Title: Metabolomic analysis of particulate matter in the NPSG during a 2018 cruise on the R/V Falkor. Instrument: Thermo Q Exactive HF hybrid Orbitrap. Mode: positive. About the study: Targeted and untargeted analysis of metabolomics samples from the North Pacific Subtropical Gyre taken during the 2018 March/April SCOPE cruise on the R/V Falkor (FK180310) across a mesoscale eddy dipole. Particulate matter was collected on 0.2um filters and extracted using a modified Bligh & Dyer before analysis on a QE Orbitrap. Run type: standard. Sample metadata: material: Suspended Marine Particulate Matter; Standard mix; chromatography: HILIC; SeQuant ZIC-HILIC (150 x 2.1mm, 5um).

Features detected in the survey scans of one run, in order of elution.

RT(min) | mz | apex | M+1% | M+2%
13.62 | 129.066 | 4.4e4 | - | -
13.62 | 136.076 | 4.3e4 | - | -
13.62 | 119.036 | 3.4e4 | - | -
13.64 | 152.047 | 4.6e4 | - | -
13.64 | 227.276 | 3.7e4 | - | -
13.64 | 354.978 | 3.6e4 | - | -
13.64 | 168.102 | 3.3e4 | - | -
13.65 | 396.037 | 3.4e4 | - | -
13.67 | 499.952 | 3.7e4 | - | -
13.67 | 353.981 | 3.5e4 | - | -
13.67 | 153.074 | 3.4e4 | - | -
13.67 | 85.077 | 3.3e4 | - | -
13.68 | 123.117 | 1.1e5 | - | -
13.68 | 142.035 | 6.0e4 | - | -
13.68 | 104.908 | 4.4e4 | - | -
13.68 | 332.207 | 3.5e4 | - | -
13.68 | 249.185 | 3.5e4 | - | -
13.70 | 216.005 | 1.3e5 | - | -
13.70 | 98.069 | 4.4e4 | - | -
13.70 | 202.180 | 3.9e4 | - | -
13.70 | 147.117 | 3.8e4 | - | -
13.71 | 116.002 | 2.0e5 | - | -
13.73 | 203.150 | 6.1e4 | - | -
13.73 | 93.041 | 3.6e4 | - | -
13.74 | 302.196 | 3.4e4 | - | -
13.79 | 282.969 | 5.6e4 | - | -
13.80 | 269.035 | 7.0e4 | - | -
13.80 | 165.064 | 6.7e4 | - | -
13.82 | 286.967 | 9.9e4 | - | -
13.82 | 172.133 | 5.0e4 | - | -
13.82 | 245.138 | 4.0e4 | - | -
13.82 | 341.196 | 3.8e4 | - | -
13.83 | 262.985 | 6.4e4 | - | -
13.83 | 284.295 | 5.6e4 | - | -
13.83 | 342.942 | 5.4e4 | - | -
13.83 | 97.040 | 4.5e4 | - | -
13.83 | 234.185 | 4.3e4 | - | -
13.83 | 121.065 | 4.3e4 | - | -
13.83 | 127.112 | 4.3e4 | - | -
13.83 | 152.107 | 4.2e4 | - | -
13.85 | 111.039 | 1.5e5 | - | -
13.85 | 322.934 | 1.2e5 | - | -
13.85 | 83.039 | 4.6e4 | - | -
13.86 | 424.895 | 5.5e4 | - | -
13.88 | 199.133 | 5.2e4 | - | -
13.89 | 333.968 | 2.5e5 | - | -
13.89 | 511.895 | 2.0e5 | 23 | 41
13.89 | 385.935 | 1.6e5 | - | -
13.89 | 822.991 | 1.4e5 | - | -
13.89 | 461.928 | 9.9e4 | - | -
13.89 | 683.830 | 9.6e4 | - | -
13.89 | 702.855 | 7.5e4 | - | -
13.89 | 381.971 | 5.5e4 | - | -
13.89 | 551.873 | 5.5e4 | - | -
13.89 | 235.938 | 5.4e4 | - | -
13.89 | 143.070 | 5.3e4 | - | -
13.89 | 499.824 | 5.0e4 | - | -
13.89 | 228.232 | 5.0e4 | - | -
13.89 | 185.154 | 4.0e4 | - | -
13.91 | 177.948 | 2.4e5 | - | -
13.91 | 250.017 | 2.4e5 | - | -
13.91 | 469.918 | 1.7e5 | - | -
13.91 | 568.835 | 1.6e5 | 36 | 68
13.91 | 197.992 | 1.3e5 | - | -
13.91 | 585.862 | 1.3e5 | - | -
13.91 | 103.051 | 1.1e5 | - | -
13.91 | 609.862 | 1.1e5 | - | -
13.91 | 220.024 | 1.1e5 | - | -
13.91 | 407.936 | 1.1e5 | - | -
13.91 | 700.859 | 1.1e5 | - | -
13.91 | 480.005 | 1.1e5 | - | -
13.91 | 95.050 | 1.0e5 | - | -
13.91 | 498.862 | 1.0e5 | - | -
13.91 | 206.990 | 8.9e4 | - | -
13.91 | 365.011 | 8.8e4 | - | -
13.91 | 280.958 | 8.6e4 | - | -
13.91 | 584.913 | 8.0e4 | - | -
13.91 | 483.899 | 7.6e4 | - | -
13.91 | 95.546 | 7.3e4 | - | -
13.91 | 269.926 | 6.7e4 | - | -
13.91 | 472.878 | 6.7e4 | - | -
13.91 | 584.813 | 6.6e4 | - | -
13.91 | 235.950 | 6.4e4 | - | -
13.91 | 611.860 | 6.3e4 | - | -
13.91 | 213.160 | 6.3e4 | - | -
13.91 | 685.827 | 5.9e4 | - | -
13.91 | 177.091 | 5.9e4 | - | -
13.91 | 134.027 | 5.8e4 | - | -
13.91 | 625.840 | 5.7e4 | - | -
13.91 | 134.025 | 5.4e4 | - | -
13.91 | 269.138 | 5.3e4 | - | -
13.91 | 699.807 | 5.2e4 | - | -
13.91 | 249.020 | 5.1e4 | - | -
13.91 | 273.133 | 4.5e4 | - | -
13.91 | 191.107 | 3.8e4 | - | -
13.92 | 596.897 | 2.0e5 | - | -
13.92 | 510.846 | 1.8e5 | - | -
13.92 | 195.959 | 1.7e5 | - | -
13.92 | 470.883 | 1.7e5 | - | -
13.92 | 396.914 | 1.4e5 | - | -
13.92 | 252.976 | 1.4e5 | - | -
13.92 | 436.879 | 1.1e5 | - | -
13.92 | 178.997 | 1.1e5 | - | -
13.92 | 699.907 | 1.1e5 | - | -
13.92 | 711.891 | 1.0e5 | - | -
13.92 | 270.975 | 9.2e4 | - | -
13.92 | 365.957 | 8.4e4 | - | -
13.92 | 395.951 | 7.4e4 | - | -
13.92 | 354.924 | 7.0e4 | - | -
13.92 | 655.832 | 6.3e4 | - | -
13.92 | 237.148 | 6.1e4 | - | -
13.92 | 182.045 | 6.0e4 | - | -
13.92 | 135.032 | 5.9e4 | - | -
13.92 | 232.991 | 5.8e4 | - | -
13.92 | 251.916 | 5.8e4 | - | -
13.92 | 164.107 | 5.7e4 | - | -
13.92 | 815.853 | 5.5e4 | - | -
13.92 | 598.893 | 5.5e4 | - | -
13.92 | 310.952 | 5.3e4 | - | -
13.92 | 223.023 | 5.2e4 | - | -
13.92 | 338.911 | 5.1e4 | - | -
13.92 | 264.013 | 5.0e4 | - | -
13.92 | 817.849 | 4.7e4 | - | -
13.92 | 179.143 | 4.1e4 | - | -
13.92 | 299.149 | 4.1e4 | - | -
13.92 | 250.026 | 4.1e4 | - | -
13.94 | 709.994 | 7.8e4 | - | -
13.94 | 587.860 | 7.7e4 | - | -
13.94 | 153.127 | 5.4e4 | - | -
13.98 | 205.998 | 6.5e4 | - | -
14.00 | 279.961 | 7.8e4 | - | -
14.00 | 278.968 | 6.8e4 | - | -
14.00 | 219.978 | 5.9e4 | - | -
14.00 | 499.824 | 4.9e4 | - | -
14.01 | 340.944 | 1.6e5 | - | -
14.01 | 246.028 | 1.1e5 | - | -
14.01 | 247.025 | 8.1e4 | - | -
14.01 | 205.993 | 7.9e4 | - | -
14.01 | 163.968 | 7.5e4 | - | -
14.01 | 261.997 | 6.0e4 | - | -
14.01 | 285.170 | 5.4e4 | - | -
14.01 | 223.012 | 5.4e4 | - | -
14.01 | 166.098 | 4.7e4 | - | -
14.01 | 387.933 | 4.1e4 | - | -
14.03 | 299.981 | 1.3e5 | - | -
14.03 | 181.979 | 6.9e4 | - | -
14.03 | 162.971 | 5.6e4 | - | -
14.03 | 271.154 | 5.6e4 | - | -
14.03 | 142.086 | 4.7e4 | - | -
14.03 | 123.092 | 4.5e4 | - | -
14.04 | 241.004 | 1.5e5 | - | -
14.04 | 95.049 | 9.9e4 | - | -
14.04 | 364.961 | 9.3e4 | - | -
14.04 | 167.071 | 6.6e4 | - | -
14.04 | 122.547 | 6.3e4 | - | -
14.04 | 84.064 | 5.5e4 | - | -
14.04 | 705.800 | 4.6e4 | - | -
14.04 | 269.175 | 4.5e4 | - | -
14.04 | 225.148 | 4.1e4 | - | -
14.04 | 165.113 | 4.0e4 | - | -
14.06 | 292.014 | 1.9e5 | - | -
14.06 | 251.985 | 1.3e5 | - | -
14.06 | 281.920 | 8.7e4 | - | -
14.06 | 423.898 | 8.1e4 | - | -
14.06 | 270.279 | 5.2e4 | - | -
14.06 | 341.945 | 4.9e4 | - | -
14.06 | 127.112 | 4.1e4 | - | -
14.07 | 379.938 | 8.0e4 | - | -
14.07 | 241.107 | 6.1e4 | - | -
14.07 | 228.232 | 5.2e4 | - | -
14.07 | 266.007 | 4.6e4 | - | -
14.07 | 251.128 | 4.2e4 | - | -
14.09 | 363.960 | 2.1e5 | - | -
14.09 | 213.098 | 1.4e5 | - | -
14.09 | 322.946 | 9.4e4 | - | -
14.09 | 253.143 | 6.9e4 | - | -
14.09 | 400.912 | 6.8e4 | - | -
14.09 | 261.005 | 6.5e4 | - | -
14.09 | 201.963 | 4.4e4 | - | -
14.09 | 381.971 | 4.1e4 | - | -
14.09 | 376.233 | 3.9e4 | - | -
14.09 | 220.118 | 3.7e4 | - | -
14.11 | 258.955 | 1.8e5 | - | -
14.11 | 386.931 | 1.7e5 | - | -
14.11 | 91.543 | 1.1e5 | - | -
14.11 | 122.071 | 4.7e4 | - | -
14.11 | 172.097 | 4.5e4 | - | -
14.11 | 305.978 | 4.2e4 | - | -
14.11 | 73.065 | 4.2e4 | - | -
14.12 | 327.993 | 7.3e4 | - | -
14.12 | 143.070 | 4.7e4 | - | -
14.12 | 128.071 | 4.0e4 | - | -
14.15 | 260.988 | 2.0e5 | 27 | -
14.15 | 304.977 | 1.5e5 | - | -
14.15 | 243.978 | 1.5e5 | - | -
14.15 | 349.968 | 1.3e5 | - | -
14.15 | 198.040 | 7.9e4 | - | -
14.15 | 199.169 | 4.3e4 | - | -
14.15 | 202.180 | 3.7e4 | - | -
14.17 | 244.974 | 1.4e5 | - | -
14.17 | 95.049 | 9.2e4 | - | -
14.17 | 250.128 | 6.1e4 | - | -
14.17 | 232.154 | 5.7e4 | - | -
14.17 | 163.112 | 4.6e4 | - | -
14.17 | 177.091 | 4.2e4 | - | -
14.17 | 256.030 | 3.9e4 | - | -
14.17 | 115.095 | 3.6e4 | - | -
14.18 | 286.001 | 1.5e5 | - | -
14.18 | 123.117 | 1.1e5 | - | -
14.18 | 165.127 | 5.3e4 | - | -
14.18 | 191.107 | 3.4e4 | - | -
14.20 | 283.154 | 6.5e4 | - | -
14.20 | 226.976 | 6.2e4 | - | -
14.20 | 277.199 | 5.6e4 | - | -
14.20 | 209.154 | 4.8e4 | - | -
14.20 | 137.060 | 4.0e4 | - | -
14.20 | 172.152 | 3.3e4 | - | -
14.21 | 244.154 | 5.2e4 | - | -
14.21 | 244.191 | 5.1e4 | - | -
14.23 | 350.964 | 1.1e5 | - | -
14.23 | 285.004 | 1.1e5 | - | -
14.23 | 473.960 | 6.2e4 | - | -
14.23 | 174.113 | 5.1e4 | - | -
14.23 | 301.164 | 4.6e4 | - | -
14.23 | 285.030 | 4.6e4 | - | -
14.23 | 253.180 | 4.0e4 | - | -
14.23 | 167.143 | 3.4e4 | - | -
14.24 | 378.212 | 6.7e4 | - | -
14.24 | 165.064 | 6.4e4 | - | -
14.24 | 121.065 | 5.0e4 | - | -
14.24 | 222.170 | 3.7e4 | - | -
14.26 | 142.086 | 4.5e4 | - | -
14.26 | 225.148 | 4.2e4 | - | -
14.26 | 123.394 | 3.3e4 | - | -
14.27 | 122.968 | 1.0e5 | - | -
14.27 | 123.112 | 7.7e4 | - | -
14.29 | 136.112 | 4.9e4 | - | -
14.33 | 167.071 | 3.7e4 | - | -
14.33 | 142.123 | 3.6e4 | - | -
14.35 | 450.947 | 3.8e4 | - | -
14.36 | 111.092 | 2.4e5 | - | -
14.36 | 103.087 | 2.0e5 | - | -
14.36 | 75.056 | 2.0e5 | - | -
14.36 | 89.071 | 1.8e5 | - | -
14.36 | 127.087 | 1.5e5 | - | -
14.36 | 126.103 | 1.2e5 | - | -
14.36 | 130.098 | 1.1e5 | - | -
14.36 | 140.082 | 9.2e4 | - | -
14.36 | 129.066 | 7.8e4 | - | -
14.36 | 117.102 | 5.5e4 | - | -
14.36 | 411.989 | 4.9e4 | - | -
14.36 | 152.082 | 4.6e4 | - | -
14.38 | 468.904 | 6.8e4 | - | -
14.38 | 151.035 | 4.3e4 | - | -
14.38 | 169.134 | 3.8e4 | - | -
14.42 | 199.006 | 9.9e4 | - | -
14.42 | 167.067 | 8.1e4 | - | -
14.42 | 143.011 | 6.1e4 | - | -
14.42 | 282.970 | 5.5e4 | - | -
14.42 | 123.111 | 4.1e4 | - | -
14.42 | 142.048 | 3.9e4 | - | -
14.42 | 183.036 | 3.8e4 | - | -
14.42 | 152.107 | 3.6e4 | - | -
14.44 | 241.943 | 5.5e4 | - | -
14.44 | 185.154 | 4.0e4 | - | -
14.46 | 122.968 | 5.7e4 | - | -
14.46 | 138.027 | 5.7e4 | - | -
14.46 | 153.127 | 3.8e4 | - | -
14.46 | 220.118 | 3.7e4 | - | -
14.46 | 64.016 | 3.4e4 | - | -
14.47 | 376.233 | 4.4e4 | - | -
14.47 | 122.689 | 3.9e4 | - | -
14.47 | 123.394 | 3.7e4 | - | -
14.47 | 239.164 | 3.5e4 | - | -
14.47 | 328.978 | 3.5e4 | - | -
14.49 | 149.132 | 4.2e4 | - | -
14.50 | 95.049 | 9.2e4 | - | -
14.50 | 85.065 | 4.9e4 | - | -
14.50 | 245.138 | 3.8e4 | - | -
14.50 | 73.065 | 3.8e4 | - | -
14.50 | 115.123 | 3.4e4 | - | -
14.52 | 249.185 | 3.7e4 | - | -
14.52 | 106.038 | 3.6e4 | - | -
14.53 | 309.041 | 7.4e4 | - | -
14.53 | 165.113 | 5.0e4 | - | -
14.53 | 221.023 | 4.1e4 | - | -
14.53 | 131.082 | 3.6e4 | - | -
14.53 | 273.133 | 3.4e4 | - | -
14.55 | 195.025 | 1.9e5 | - | -
14.55 | 113.096 | 4.1e4 | - | -
14.55 | 98.097 | 3.7e4 | - | -
14.55 | 253.180 | 3.7e4 | - | -
14.56 | 168.102 | 3.7e4 | - | -
14.58 | 253.015 | 4.7e4 | - | -
14.59 | 324.202 | 5.6e4 | - | -
14.59 | 71.030 | 3.7e4 | - | -
14.61 | 104.082 | 7.8e4 | - | -
14.61 | 165.064 | 5.7e4 | - | -
14.61 | 241.155 | 4.5e4 | - | -
14.61 | 98.069 | 4.0e4 | - | -
14.62 | 137.056 | 4.5e4 | - | -
14.65 | 157.170 | 4.0e4 | - | -
14.68 | 142.002 | 2.4e5 | - | -
14.68 | 398.968 | 4.9e4 | - | -
14.68 | 328.978 | 3.6e4 | - | -
14.68 | 167.143 | 3.4e4 | - | -
14.70 | 256.263 | 7.1e4 | - | -
14.70 | 220.647 | 5.1e4 | - | -
14.70 | 199.133 | 5.0e4 | - | -
14.70 | 142.048 | 4.3e4 | - | -
14.70 | 231.123 | 3.9e4 | - | -
14.70 | 147.117 | 3.7e4 | - | -
14.70 | 279.001 | 3.6e4 | - | -
14.71 | 73.065 | 3.8e4 | - | -
14.71 | 502.914 | 3.6e4 | - | -
14.71 | 183.036 | 3.5e4 | - | -
14.71 | 84.045 | 3.3e4 | - | -
14.73 | 118.986 | 5.5e4 | - | -
14.73 | 228.123 | 3.5e4 | - | -
14.73 | 232.191 | 3.4e4 | - | -
14.73 | 83.086 | 3.4e4 | - | -
14.74 | 157.979 | 1.1e5 | - | -
14.74 | 212.212 | 5.1e4 | - | -
14.74 | 167.123 | 4.9e4 | - | -
14.74 | 302.160 | 3.9e4 | - | -
14.74 | 229.107 | 3.9e4 | - | -
14.74 | 142.123 | 3.4e4 | - | -
14.76 | 324.077 | 4.2e4 | - | -
14.76 | 246.134 | 3.5e4 | - | -
14.77 | 169.050 | 1.0e5 | - | -
14.77 | 98.978 | 8.2e4 | - | -
14.77 | 214.971 | 4.0e4 | - | -
14.77 | 143.003 | 3.9e4 | - | -
14.77 | 171.959 | 3.6e4 | - | -
14.79 | 113.096 | 4.6e4 | - | -
14.82 | 88.051 | 5.7e4 | - | -
14.83 | 103.956 | 1.5e5 | - | -
14.83 | 95.050 | 1.1e5 | - | -
14.83 | 114.055 | 3.3e4 | - | -
14.85 | 143.067 | 4.3e4 | - | -
14.85 | 278.211 | 3.4e4 | - | -
14.87 | 244.024 | 1.6e5 | - | -
14.87 | 156.102 | 4.9e4 | - | -
14.87 | 112.087 | 4.9e4 | - | -
14.87 | 364.233 | 4.7e4 | - | -
14.87 | 105.066 | 4.4e4 | - | -
14.87 | 100.040 | 3.9e4 | - | -
14.87 | 112.084 | 3.7e4 | - | -
14.87 | 92.071 | 3.6e4 | - | -
14.87 | 302.160 | 3.3e4 | - | -
14.88 | 328.978 | 4.1e4 | - | -
14.88 | 249.185 | 4.0e4 | - | -
14.88 | 140.107 | 3.5e4 | - | -
14.90 | 392.288 | 6.6e4 | - | -
14.90 | 380.228 | 5.9e4 | - | -
14.90 | 163.112 | 4.9e4 | - | -
14.90 | 202.108 | 3.4e4 | - | -
14.91 | 318.112 | 9.4e4 | - | -
14.91 | 139.087 | 5.0e4 | - | -
14.91 | 117.102 | 4.2e4 | - | -
14.91 | 269.175 | 3.9e4 | - | -
14.91 | 192.954 | 3.5e4 | - | -
14.93 | 177.091 | 3.7e4 | - | -
14.94 | 122.547 | 3.8e4 | - | -
14.96 | 117.989 | 4.8e4 | - | -
14.97 | 114.956 | 2.0e5 | - | -
14.97 | 98.995 | 7.2e4 | - | -
14.97 | 398.968 | 4.2e4 | - | -
14.97 | 123.111 | 3.7e4 | - | -
14.97 | 107.050 | 3.6e4 | - | -
14.97 | 202.180 | 3.5e4 | - | -
14.97 | 145.028 | 3.4e4 | - | -
14.97 | 90.055 | 3.3e4 | - | -
14.99 | 143.070 | 5.2e4 | - | -
14.99 | 173.081 | 5.0e4 | - | -
14.99 | 268.993 | 4.8e4 | - | -
14.99 | 149.133 | 3.5e4 | - | -
15.00 | 276.181 | 5.2e4 | - | -
15.00 | 214.971 | 3.3e4 | - | -
15.02 | 244.191 | 4.1e4 | - | -
15.02 | 647.883 | 3.4e4 | - | -
15.02 | 207.102 | 3.3e4 | - | -
15.03 | 131.082 | 3.5e4 | - | -
15.03 | 243.016 | 3.3e4 | - | -
15.05 | 152.107 | 4.2e4 | - | -
15.05 | 340.348 | 3.8e4 | - | -
15.05 | 115.095 | 3.7e4 | - | -
15.06 | 245.139 | 3.7e4 | - | -
15.08 | 185.154 | 3.9e4 | - | -
15.08 | 273.133 | 3.3e4 | - | -
15.09 | 187.108 | 6.9e4 | - | -
15.09 | 91.030 | 4.8e4 | - | -
15.09 | 502.915 | 4.1e4 | - | -
15.09 | 147.117 | 4.0e4 | - | -
15.09 | 411.989 | 3.9e4 | - | -
15.09 | 328.978 | 3.9e4 | - | -
15.09 | 93.041 | 3.6e4 | - | -
15.09 | 167.143 | 3.4e4 | - | -
15.11 | 95.050 | 9.2e4 | - | -
15.11 | 130.933 | 5.1e4 | - | -
